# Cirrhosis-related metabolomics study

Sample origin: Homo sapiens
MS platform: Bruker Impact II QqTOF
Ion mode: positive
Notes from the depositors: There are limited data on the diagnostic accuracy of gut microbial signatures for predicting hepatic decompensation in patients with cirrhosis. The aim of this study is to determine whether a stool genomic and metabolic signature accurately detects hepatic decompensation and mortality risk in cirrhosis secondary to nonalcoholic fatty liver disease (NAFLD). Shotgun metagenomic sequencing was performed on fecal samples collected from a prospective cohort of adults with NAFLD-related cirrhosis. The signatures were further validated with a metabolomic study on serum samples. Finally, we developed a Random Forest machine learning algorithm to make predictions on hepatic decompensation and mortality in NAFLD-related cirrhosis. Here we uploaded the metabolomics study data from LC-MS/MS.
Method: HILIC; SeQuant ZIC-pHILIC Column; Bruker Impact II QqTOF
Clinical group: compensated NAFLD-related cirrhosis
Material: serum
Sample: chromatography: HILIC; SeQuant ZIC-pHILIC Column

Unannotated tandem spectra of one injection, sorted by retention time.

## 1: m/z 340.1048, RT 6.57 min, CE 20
          m/z    Intensität
---------------------------
      69.0700           551
      73.0294           209
     111.1172           709
     164.0679           999
     340.1038           413

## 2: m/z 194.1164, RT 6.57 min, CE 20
          m/z    Intensität
---------------------------
      94.0655           768
     121.0279           999

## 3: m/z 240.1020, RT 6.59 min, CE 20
          m/z    Intensität
---------------------------
     240.1019           999

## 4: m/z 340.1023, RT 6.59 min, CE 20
          m/z    Intensität
---------------------------
      69.0697           325
     111.1172           283
     113.0231           118
     164.0684           999
     340.1045           308

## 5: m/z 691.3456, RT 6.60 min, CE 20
          m/z    Intensität
---------------------------
     184.0714           775
     462.2684           777
     464.2847           899
     480.2781           999
     481.2860           289
     482.2952           344
     689.5629           521

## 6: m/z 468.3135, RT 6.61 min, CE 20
          m/z    Intensität
---------------------------
     104.1073           418
     184.0717           486
     468.3094           999

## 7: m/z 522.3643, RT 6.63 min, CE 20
          m/z    Intensität
---------------------------
      86.0970            32
     104.1075           802
     105.1110            47
     184.0717           999
     185.0747            60
     502.3316            32
     520.3413           535
     522.3571           442

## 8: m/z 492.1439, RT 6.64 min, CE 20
          m/z    Intensität
---------------------------
      86.0969            51
     104.1078           878
     184.0719           999
     478.3312           100

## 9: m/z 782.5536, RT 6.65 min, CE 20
          m/z    Intensität
---------------------------
     184.0715           999
     780.5605            96

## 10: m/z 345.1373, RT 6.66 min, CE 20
          m/z    Intensität
---------------------------
      69.0703           999
      70.0737            47
     111.1169           839
     112.1199            66
     129.1264            65
     180.9770            39
     309.1010           107

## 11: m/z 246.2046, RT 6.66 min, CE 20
          m/z    Intensität
---------------------------
      88.0766           255
     246.2068           999

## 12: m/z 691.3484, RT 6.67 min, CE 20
          m/z    Intensität
---------------------------
     184.0711           999
     462.2725           542
     464.2843           499
     480.2827           847
     689.5641           558

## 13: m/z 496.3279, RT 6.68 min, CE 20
          m/z    Intensität
---------------------------
      86.0968            39
     104.1076           726
     105.1110            34
     184.0717           999
     185.0750            58
     478.3313            63

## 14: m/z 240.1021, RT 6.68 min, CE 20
          m/z    Intensität
---------------------------
     196.1096            42
     240.1016           999

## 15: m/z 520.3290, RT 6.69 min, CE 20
          m/z    Intensität
---------------------------
      86.0966            40
     104.1076           811
     105.1112            34
     184.0716           999
     185.0753            44
     502.3298            39
     504.3456            31

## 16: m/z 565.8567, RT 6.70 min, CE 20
          m/z    Intensität
---------------------------
     104.1078           966
     184.0720           999

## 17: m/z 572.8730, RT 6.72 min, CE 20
          m/z    Intensität
---------------------------
     104.1076           469
     184.0716           699
     565.3539           581
     565.8580           365
     570.3571           999
     571.3597           834

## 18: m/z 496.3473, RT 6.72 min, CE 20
          m/z    Intensität
---------------------------
      86.0968            38
     104.1077           726
     105.1109            36
     184.0718           999
     185.0753            55
     478.3311            62
     496.3412           962

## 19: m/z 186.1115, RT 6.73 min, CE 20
          m/z    Intensität
---------------------------
     100.0761           420
     128.0696           999

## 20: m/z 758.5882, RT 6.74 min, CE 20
          m/z    Intensität
---------------------------
     184.0713           999
     185.0744            68
     756.5470            56

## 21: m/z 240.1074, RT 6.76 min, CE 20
          m/z    Intensität
---------------------------
     240.1016           999

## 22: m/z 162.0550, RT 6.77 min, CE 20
          m/z    Intensität
---------------------------
      74.0603           999

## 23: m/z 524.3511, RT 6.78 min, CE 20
          m/z    Intensität
---------------------------
      86.0972            42
     104.1076           860
     105.1107            71
     184.0717           999
     185.0750            64
     504.3451            43
     506.3603            44
     521.3439            38
     522.3561           835

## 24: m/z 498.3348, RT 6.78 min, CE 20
          m/z    Intensität
---------------------------
      86.0967            49
     104.1075           752
     105.1109            44
     184.0717           997
     185.0748            67
     478.3307            61
     496.3412           999

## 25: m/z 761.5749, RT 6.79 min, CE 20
          m/z    Intensität
---------------------------
     184.0717           999
     185.0738            93
     758.5745           538
     759.5758           864

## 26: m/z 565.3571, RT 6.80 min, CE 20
          m/z    Intensität
---------------------------
     104.1076           999
     184.0722           868

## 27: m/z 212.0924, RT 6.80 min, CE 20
          m/z    Intensität
---------------------------
     136.0748           665
     151.0956           999
     212.0933           498

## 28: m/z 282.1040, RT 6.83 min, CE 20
          m/z    Intensität
---------------------------
     282.1027           999

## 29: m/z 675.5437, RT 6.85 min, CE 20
          m/z    Intensität
---------------------------
     184.0710           999
     675.5437           380

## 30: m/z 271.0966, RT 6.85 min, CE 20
          m/z    Intensität
---------------------------
     122.0219           401
     139.0490           999

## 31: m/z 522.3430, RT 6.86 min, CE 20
          m/z    Intensität
---------------------------
      86.0970            41
     104.1077           801
     105.1113            43
     184.0717           999
     185.0760            58
     520.3412           569

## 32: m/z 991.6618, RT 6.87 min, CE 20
          m/z    Intensität
---------------------------
     496.3415           137
     989.6515            57
     991.6713           999

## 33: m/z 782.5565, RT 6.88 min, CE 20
          m/z    Intensität
---------------------------
     184.0713           999
     780.5616            86

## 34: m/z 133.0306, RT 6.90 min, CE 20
          m/z    Intensität
---------------------------
      73.0646           999

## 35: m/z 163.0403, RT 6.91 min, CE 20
          m/z    Intensität
---------------------------
      69.0342           654
      74.0605           999

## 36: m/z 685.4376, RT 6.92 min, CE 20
          m/z    Intensität
---------------------------
     184.0719           999

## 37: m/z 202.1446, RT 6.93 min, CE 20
          m/z    Intensität
---------------------------
      88.0398           999

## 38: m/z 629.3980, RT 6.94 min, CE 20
          m/z    Intensität
---------------------------
     621.3906           999

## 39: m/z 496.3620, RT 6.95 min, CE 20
          m/z    Intensität
---------------------------
      86.0965            34
     104.1075           764
     105.1109            43
     184.0715           999
     185.0751            56
     478.3306            64

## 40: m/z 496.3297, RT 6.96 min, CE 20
          m/z    Intensität
---------------------------
      86.0967            38
     104.1075           762
     105.1109            39
     184.0715           999
     185.0750            59
     478.3302            64

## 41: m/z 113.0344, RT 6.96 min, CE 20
          m/z    Intensität
---------------------------
      70.0287           999
     113.0344           695

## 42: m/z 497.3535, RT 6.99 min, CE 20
          m/z    Intensität
---------------------------
      86.0966            41
     104.1075           758
     105.1109            38
     184.0715           999
     185.0749            56
     478.3292            69

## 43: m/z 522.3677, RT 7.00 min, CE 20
          m/z    Intensität
---------------------------
      86.0965            40
     104.1076           842
     105.1109            43
     184.0715           999
     185.0748            54
     504.3457            32
     520.3408           636

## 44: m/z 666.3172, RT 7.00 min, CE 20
          m/z    Intensität
---------------------------
     473.2580           625
     666.3216           999

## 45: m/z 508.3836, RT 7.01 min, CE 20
          m/z    Intensität
---------------------------
     104.1078           999
     184.0719           802
     508.3787           558

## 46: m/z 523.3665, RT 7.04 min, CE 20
          m/z    Intensität
---------------------------
      86.0965            48
     104.1077           912
     105.1112            72
     184.0717           999
     185.0746            86
     504.3434            43
     506.3638            37
     520.3415           116
     521.3455           351
     523.3607           256

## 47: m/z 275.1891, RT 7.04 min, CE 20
          m/z    Intensität
---------------------------
     137.0443           999
     138.0467            62

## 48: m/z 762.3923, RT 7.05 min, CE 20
          m/z    Intensität
---------------------------
     137.0446           498
     184.0720           789
     185.0762           129
     518.3228           380
     759.5728           587
     760.5833           999
     762.3932           198

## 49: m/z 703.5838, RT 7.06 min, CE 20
          m/z    Intensität
---------------------------
     184.0711           999
     185.0757            54
     701.5639           102
     703.5776           415

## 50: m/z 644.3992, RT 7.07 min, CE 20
          m/z    Intensität
---------------------------
     414.2998           999
     415.3056           363
     432.3098           718
     433.3120           293
     626.3555           416

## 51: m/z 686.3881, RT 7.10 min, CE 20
          m/z    Intensität
---------------------------
     184.0714           365
     414.3021           999
     415.3065           409
     430.2959           297
     432.3122           837
     626.3532           452

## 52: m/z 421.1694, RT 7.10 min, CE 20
          m/z    Intensität
---------------------------
     421.1685           999

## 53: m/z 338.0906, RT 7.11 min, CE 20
          m/z    Intensität
---------------------------
     162.0530           999
     338.0885           317

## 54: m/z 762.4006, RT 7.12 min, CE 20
          m/z    Intensität
---------------------------
     137.0445           999
     184.0721           934
     518.3215           359
     759.5737           695
     760.5880           972
     762.3944           192

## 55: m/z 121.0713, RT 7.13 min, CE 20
          m/z    Intensität
---------------------------
      79.0504           999

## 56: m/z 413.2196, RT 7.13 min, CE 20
          m/z    Intensität
---------------------------
     103.0404           999

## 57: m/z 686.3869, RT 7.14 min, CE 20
          m/z    Intensität
---------------------------
     184.0717           539
     414.3015           907
     415.3048           441
     430.2919           404
     432.3137           999
     626.3561           499

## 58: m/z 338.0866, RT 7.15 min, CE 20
          m/z    Intensität
---------------------------
      85.0287           175
     113.0230           162
     162.0530           999
     163.0572           144
     338.0878           500

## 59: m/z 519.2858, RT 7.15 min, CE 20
          m/z    Intensität
---------------------------
      86.0964            59
     104.1077           943
     105.1117            42
     184.0716           999
     185.0753            54
     258.1099            31
     502.3332            60
     504.3501            40

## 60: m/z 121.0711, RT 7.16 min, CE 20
          m/z    Intensität
---------------------------
      79.0506           999

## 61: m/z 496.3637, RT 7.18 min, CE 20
          m/z    Intensität
---------------------------
      86.0968            45
     104.1076           890
     105.1105            59
     184.0716           999
     185.0748            55
     478.3313            80
     494.3251            37

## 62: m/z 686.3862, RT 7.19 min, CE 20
          m/z    Intensität
---------------------------
     184.0714           569
     414.2981           999
     432.3113           910
     433.3166           520
     450.3190           525
     626.3513           820

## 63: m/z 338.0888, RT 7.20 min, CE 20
          m/z    Intensität
---------------------------
      73.0285           131
      85.0295           111
     113.0243           141
     162.0528           999
     163.0562           130
     338.0883           440

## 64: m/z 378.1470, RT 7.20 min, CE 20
          m/z    Intensität
---------------------------
     264.2682           411
     319.1373           936
     378.1473           999

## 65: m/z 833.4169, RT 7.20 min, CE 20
          m/z    Intensität
---------------------------
     496.3406           999
     497.3419           363

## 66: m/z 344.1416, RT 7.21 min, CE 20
          m/z    Intensität
---------------------------
      69.0697           999
     111.1166           661

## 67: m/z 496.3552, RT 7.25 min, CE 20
          m/z    Intensität
---------------------------
      86.0965            42
     104.1077           903
     105.1106            52
     184.0716           999
     185.0753            63
     478.3307            92
     494.3262            30

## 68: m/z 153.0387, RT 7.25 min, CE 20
          m/z    Intensität
---------------------------
     110.0348           999
     153.0380           867

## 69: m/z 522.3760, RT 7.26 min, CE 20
          m/z    Intensität
---------------------------
      86.0973            42
     104.1077           999
     105.1108            62
     184.0716           970
     185.0755            54
     502.3313            38
     504.3467            34
     520.3414           774

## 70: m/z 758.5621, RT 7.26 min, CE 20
          m/z    Intensität
---------------------------
     184.0715           999

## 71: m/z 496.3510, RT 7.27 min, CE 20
          m/z    Intensität
---------------------------
      86.0965            38
     104.1077           830
     105.1110            48
     184.0715           999
     185.0749            55
     478.3295            69
     494.3248            31

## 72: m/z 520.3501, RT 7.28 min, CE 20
          m/z    Intensität
---------------------------
      86.0968            72
     104.1077           912
     105.1124            35
     184.0717           999
     185.0752            54
     258.1094            43
     502.3297            54
     518.3279            30

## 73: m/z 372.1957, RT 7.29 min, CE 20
          m/z    Intensität
---------------------------
      87.0447            82
      89.0605            65
     103.0396           999
     103.0760           106
     104.0428            43
     133.0845            46
     147.0636           122
     163.0949            42
     191.0907            56
     235.1180            81
     279.1471            57
     309.1562           195
     355.1619           344
     356.1632            51

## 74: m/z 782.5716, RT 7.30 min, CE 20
          m/z    Intensität
---------------------------
     184.0710           731
     782.5722           999

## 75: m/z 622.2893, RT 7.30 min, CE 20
          m/z    Intensität
---------------------------
     153.0396           390
     429.2353           622
     622.2954           999

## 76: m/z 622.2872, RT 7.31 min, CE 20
          m/z    Intensität
---------------------------
     133.0851           233
     429.2350           438
     622.2964           999

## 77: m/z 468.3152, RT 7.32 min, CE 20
          m/z    Intensität
---------------------------
     104.1073           690
     184.0719           799
     313.2765           397
     393.2429           599
     468.3097           999

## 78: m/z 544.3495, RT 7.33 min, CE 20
          m/z    Intensität
---------------------------
     104.1076           922
     184.0717           999
     526.3336           125
     542.3246           129

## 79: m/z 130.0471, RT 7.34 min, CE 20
          m/z    Intensität
---------------------------
      73.0653           999

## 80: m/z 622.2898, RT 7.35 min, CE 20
          m/z    Intensität
---------------------------
     103.0396           179
     133.0849           172
     177.1094           128
     429.2339           561
     430.2379           118
     622.2936           999

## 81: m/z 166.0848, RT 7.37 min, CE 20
          m/z    Intensität
---------------------------
      94.0662           999

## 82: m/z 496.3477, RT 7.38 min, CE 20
          m/z    Intensität
---------------------------
      86.0969            31
     104.1076           679
     105.1111            32
     184.0716           704
     185.0748            41
     478.3308            65
     494.3280            22
     496.3409           999

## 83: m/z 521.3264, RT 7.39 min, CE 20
          m/z    Intensität
---------------------------
      86.0964            38
     104.1077           908
     105.1114            51
     184.0717           999
     185.0751            40
     502.3334            39
     504.3447            37
     506.3624            31

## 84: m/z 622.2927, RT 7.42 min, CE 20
          m/z    Intensität
---------------------------
      89.0596           115
     103.0397           239
     133.0849           128
     147.0627            47
     177.1110           105
     235.1157            59
     429.2338           567
     430.2380           162
     622.2947           999

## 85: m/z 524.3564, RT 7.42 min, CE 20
          m/z    Intensität
---------------------------
      86.0975            40
     104.1077           977
     105.1112            58
     184.0717           999
     185.0755            65
     504.3452            52
     506.3631            59
     521.3455            51
     522.3564           902

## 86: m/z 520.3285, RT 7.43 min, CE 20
          m/z    Intensität
---------------------------
      86.0970            49
     104.1076           888
     105.1105            43
     184.0714           999
     185.0749            54
     502.3294            48
     504.3410            34
     518.3228            38

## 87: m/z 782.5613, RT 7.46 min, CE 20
          m/z    Intensität
---------------------------
     184.0717           999
     780.5594           114

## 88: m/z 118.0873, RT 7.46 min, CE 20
          m/z    Intensität
---------------------------
     118.0862           999

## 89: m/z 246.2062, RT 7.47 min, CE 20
          m/z    Intensität
---------------------------
     118.0626           140
     144.0800           159
     146.0589           829
     188.0694           999
     189.0731           200
     246.2065           516

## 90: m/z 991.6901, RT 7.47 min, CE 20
          m/z    Intensität
---------------------------
     991.6722           999

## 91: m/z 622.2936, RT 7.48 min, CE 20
          m/z    Intensität
---------------------------
      89.0599            96
     103.0397           191
     133.0854           163
     177.1095            70
     429.2332           648
     430.2383           104
     622.2945           999
